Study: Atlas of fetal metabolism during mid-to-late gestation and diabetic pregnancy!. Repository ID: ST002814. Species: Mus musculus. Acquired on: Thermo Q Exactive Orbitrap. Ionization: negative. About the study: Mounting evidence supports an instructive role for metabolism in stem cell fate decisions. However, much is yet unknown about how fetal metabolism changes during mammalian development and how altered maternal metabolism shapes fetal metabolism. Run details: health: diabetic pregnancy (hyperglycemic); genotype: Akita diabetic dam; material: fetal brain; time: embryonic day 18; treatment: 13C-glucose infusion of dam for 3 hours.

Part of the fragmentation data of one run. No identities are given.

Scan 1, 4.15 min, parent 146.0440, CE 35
n,Peak m/z,int
1,52.9169,7
2,58.0283,18
3,59.0122,26
4,60.9966,8
5,74.0231,27
6,84.0437,13
7,85.0280,26
8,87.0073,10
9,101.0420,8
10,102.0543,100
11,146.0437,87

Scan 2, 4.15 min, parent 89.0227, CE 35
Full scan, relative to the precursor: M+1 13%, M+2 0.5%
n,Peak m/z,int
1,71.0123,3
2,87.0071,2
3,89.0228,100

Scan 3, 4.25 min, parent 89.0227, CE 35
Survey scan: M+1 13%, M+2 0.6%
n,Peak m/z,int
1,54.0794,4
2,58.0044,9
3,59.0123,100
4,63.0119,5
5,71.0123,8
6,72.9915,15
7,73.0190,37
8,74.0224,15
9,74.9891,19
10,89.0227,7

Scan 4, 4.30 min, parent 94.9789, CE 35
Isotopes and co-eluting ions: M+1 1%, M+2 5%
n,Peak m/z,int
1,76.9684,100
2,94.9789,60

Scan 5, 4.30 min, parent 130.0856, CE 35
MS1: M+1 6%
n,Peak m/z,int
1,88.0387,1
2,130.0856,100

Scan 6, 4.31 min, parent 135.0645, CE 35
n,Peak m/z,int
1,55.0173,4
2,65.0128,3
3,69.0330,7
4,71.0122,8
5,75.0071,3
6,85.0279,16
7,87.0435,92
8,90.9698,4
9,92.0238,100
10,93.0270,3
11,94.9787,3
12,109.9404,19
13,133.0138,2
14,135.0650,18

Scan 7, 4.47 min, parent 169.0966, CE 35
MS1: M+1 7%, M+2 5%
n,Peak m/z,int
1,59.0715,2
2,65.9601,4
3,71.0122,11
4,79.9557,16
5,79.9599,3
6,94.9791,55
7,125.0954,7
8,130.0854,14
9,142.1208,4
10,151.0061,4
11,169.0967,100

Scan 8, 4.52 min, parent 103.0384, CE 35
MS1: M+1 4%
n,Peak m/z,int
1,57.0331,7
2,59.0123,11
3,59.0235,50
4,60.0075,5
5,73.0279,100
6,85.0278,2
7,103.0384,23

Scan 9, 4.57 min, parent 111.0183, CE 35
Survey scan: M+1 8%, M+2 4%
n,Peak m/z,int
1,50.9966,7
2,56.0763,7
3,68.9942,100
4,70.9647,8
5,71.9855,8

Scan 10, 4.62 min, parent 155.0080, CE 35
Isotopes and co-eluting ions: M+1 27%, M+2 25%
n,Peak m/z,int
1,111.0184,100
2,112.0217,12

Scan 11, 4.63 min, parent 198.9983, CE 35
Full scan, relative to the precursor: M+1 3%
n,Peak m/z,int
1,58.9923,20
2,68.9941,27
3,128.9952,100
4,130.9910,2
5,146.9858,14

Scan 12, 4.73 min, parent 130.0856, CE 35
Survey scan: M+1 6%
n,Peak m/z,int
1,84.0799,1
2,130.0856,100

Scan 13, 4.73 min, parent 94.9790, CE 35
n,Peak m/z,int
1,76.9684,100
2,94.9789,57

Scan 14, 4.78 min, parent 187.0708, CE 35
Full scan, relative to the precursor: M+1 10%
n,Peak m/z,int
1,58.0283,37
2,83.0596,3
3,84.0438,3
4,101.0704,12
5,102.0543,3
6,109.0392,3
7,115.0190,2
8,125.0333,3
9,125.0703,100
10,125.0956,2
11,126.0741,2
12,127.0496,93
13,128.0336,16
14,128.0533,2
15,143.0698,3
16,143.0811,6
17,145.0602,88
18,146.0635,2
19,148.0423,5
20,169.0603,18
21,187.0711,32

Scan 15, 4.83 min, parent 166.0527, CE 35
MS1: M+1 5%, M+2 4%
n,Peak m/z,int
1,68.9942,5
2,79.9557,35
3,80.9635,3
4,166.0526,100

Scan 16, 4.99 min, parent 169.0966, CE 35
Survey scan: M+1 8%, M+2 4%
n,Peak m/z,int
1,71.0122,7
2,79.9557,3
3,125.0957,7
4,169.0968,100

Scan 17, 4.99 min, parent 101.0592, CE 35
n,Peak m/z,int
1,56.9943,100
2,60.9916,60
3,73.0279,4
4,99.0411,7
5,101.0591,90

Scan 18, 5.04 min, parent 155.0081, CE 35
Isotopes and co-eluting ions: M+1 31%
n,Peak m/z,int
1,72.9915,2
2,93.0440,6
3,109.0392,22
4,111.0184,100
5,112.0219,14
6,137.0338,6

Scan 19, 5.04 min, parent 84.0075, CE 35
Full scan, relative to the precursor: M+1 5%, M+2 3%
n,Peak m/z,int
1,50.5127,77
2,56.6413,83
3,58.3901,100
4,61.9459,74
5,62.3296,73
6,64.6601,76
7,68.3758,81

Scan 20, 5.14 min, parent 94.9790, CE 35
n,Peak m/z,int
1,76.9684,100
2,94.9789,59

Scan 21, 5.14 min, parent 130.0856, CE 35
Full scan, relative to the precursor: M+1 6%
n,Peak m/z,int
1,68.0208,1
2,69.0329,1
3,86.0597,1
4,87.0432,1
5,112.0385,1
6,130.0856,100

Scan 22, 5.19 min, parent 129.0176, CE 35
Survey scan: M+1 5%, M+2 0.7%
n,Peak m/z,int
1,55.0173,3
2,57.0331,41
3,58.9923,38
4,67.0173,100
5,68.9941,42
6,71.0120,4
7,83.0121,4
8,85.0278,18
9,99.0073,2
10,129.0172,10

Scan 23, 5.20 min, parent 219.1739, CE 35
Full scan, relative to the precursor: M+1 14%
n,Peak m/z,int
1,219.0817,1
2,219.1302,1
3,219.1382,1
4,219.1741,100
5,219.2088,1
6,219.2543,1

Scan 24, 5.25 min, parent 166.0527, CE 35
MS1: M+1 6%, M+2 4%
n,Peak m/z,int
1,68.9941,6
2,79.9557,35
3,80.9635,3
4,166.0526,100

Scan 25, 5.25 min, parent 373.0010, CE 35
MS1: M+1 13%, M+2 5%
n,Peak m/z,int
1,62.9626,21
2,80.9729,4
3,129.0177,2
4,198.9549,5
5,199.0361,100

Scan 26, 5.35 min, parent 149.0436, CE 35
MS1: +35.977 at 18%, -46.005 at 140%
n,Peak m/z,int
1,56.9850,5
2,108.0187,100
3,126.0292,14
4,128.0817,5
5,129.0423,6

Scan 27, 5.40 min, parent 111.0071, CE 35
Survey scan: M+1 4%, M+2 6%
n,Peak m/z,int
1,52.9972,9
2,68.9942,100
3,69.0329,13
4,85.0280,12

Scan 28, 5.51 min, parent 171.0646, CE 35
n,Peak m/z,int
1,57.9261,2
2,58.0283,16
3,69.0059,2
4,70.0281,7
5,71.0122,14
6,76.9685,3
7,83.0120,3
8,84.0438,3
9,87.0070,4
10,87.0547,4
11,92.1094,2
12,96.0073,10
13,99.0072,3
14,102.9553,2
15,111.0070,3
16,111.0549,13
17,112.9864,11
18,113.0342,5
19,114.0179,14
20,126.0949,2
21,127.0494,6
22,128.0333,2
23,129.0536,4
24,129.0645,3
25,131.0442,5
26,136.9247,2
27,150.0163,4
28,154.9458,100
29,154.9990,3
30,155.0444,39
31,155.9455,7

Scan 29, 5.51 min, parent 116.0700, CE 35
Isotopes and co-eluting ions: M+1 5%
n,Peak m/z,int
1,59.0123,4
2,60.9915,2
3,71.0122,1
4,72.9681,1
5,73.0280,1
6,116.0700,100

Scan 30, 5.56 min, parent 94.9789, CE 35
n,Peak m/z,int
1,76.9684,100
2,94.9789,54

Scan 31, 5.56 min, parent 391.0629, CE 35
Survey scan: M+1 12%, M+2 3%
n,Peak m/z,int
1,62.9625,16
2,80.9729,3
3,129.0177,3
4,199.0360,100

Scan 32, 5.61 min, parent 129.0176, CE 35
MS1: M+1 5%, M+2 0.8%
n,Peak m/z,int
1,57.0330,41
2,58.9922,32
3,67.0173,100
4,68.9941,24
5,79.0018,2
6,82.0284,3
7,83.0124,6
8,85.0278,19
9,113.9200,3
10,129.0178,9

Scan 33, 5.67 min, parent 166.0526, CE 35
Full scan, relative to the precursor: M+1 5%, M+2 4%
n,Peak m/z,int
1,68.9941,6
2,79.9557,37
3,80.9635,3
4,166.0526,100

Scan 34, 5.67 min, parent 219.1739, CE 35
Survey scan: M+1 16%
n,Peak m/z,int
1,219.0882,1
2,219.1308,1
3,219.1741,100
4,219.2474,1
5,219.2711,1

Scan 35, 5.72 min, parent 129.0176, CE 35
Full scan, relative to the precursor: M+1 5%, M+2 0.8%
n,Peak m/z,int
1,70.0283,5
2,72.0073,2
3,87.0435,10
4,88.0387,100
5,102.0179,4

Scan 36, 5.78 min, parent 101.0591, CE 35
n,Peak m/z,int
1,56.9943,100
2,60.9915,54
3,73.0278,5
4,99.0413,3
5,101.0591,95

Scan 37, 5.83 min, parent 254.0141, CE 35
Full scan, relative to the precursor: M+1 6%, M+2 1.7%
n,Peak m/z,int
1,61.9868,100
2,79.9556,2
3,166.0528,2
4,178.0163,4
5,192.0325,3

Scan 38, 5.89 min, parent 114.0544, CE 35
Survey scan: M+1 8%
n,Peak m/z,int
1,66.0333,2
2,71.0122,1
3,86.0231,1
4,112.0390,1
5,114.0544,100

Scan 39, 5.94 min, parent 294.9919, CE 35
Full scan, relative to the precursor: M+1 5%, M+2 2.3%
n,Peak m/z,int
1,83.0120,16
2,102.0024,4
3,111.0071,95
4,117.0177,12
5,120.9754,54
6,129.0172,25
7,135.0279,20
8,138.9859,100
9,144.9945,11
10,151.0596,5
11,155.0139,93
12,155.0682,5
13,158.0497,5
14,159.0450,34
15,163.0369,6
16,174.2260,5
17,177.0560,58
18,180.0646,6
19,188.9850,32
20,232.9917,51
21,234.9136,5

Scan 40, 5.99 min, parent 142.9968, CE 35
n,Peak m/z,int
1,54.0735,8
2,56.9943,100
3,71.0123,39
4,74.0230,13
5,83.0484,18
6,87.0074,16
7,88.0387,35
8,100.9838,23
9,101.0592,37
10,102.0545,24
11,103.0496,19
12,115.0022,33
13,127.0013,16
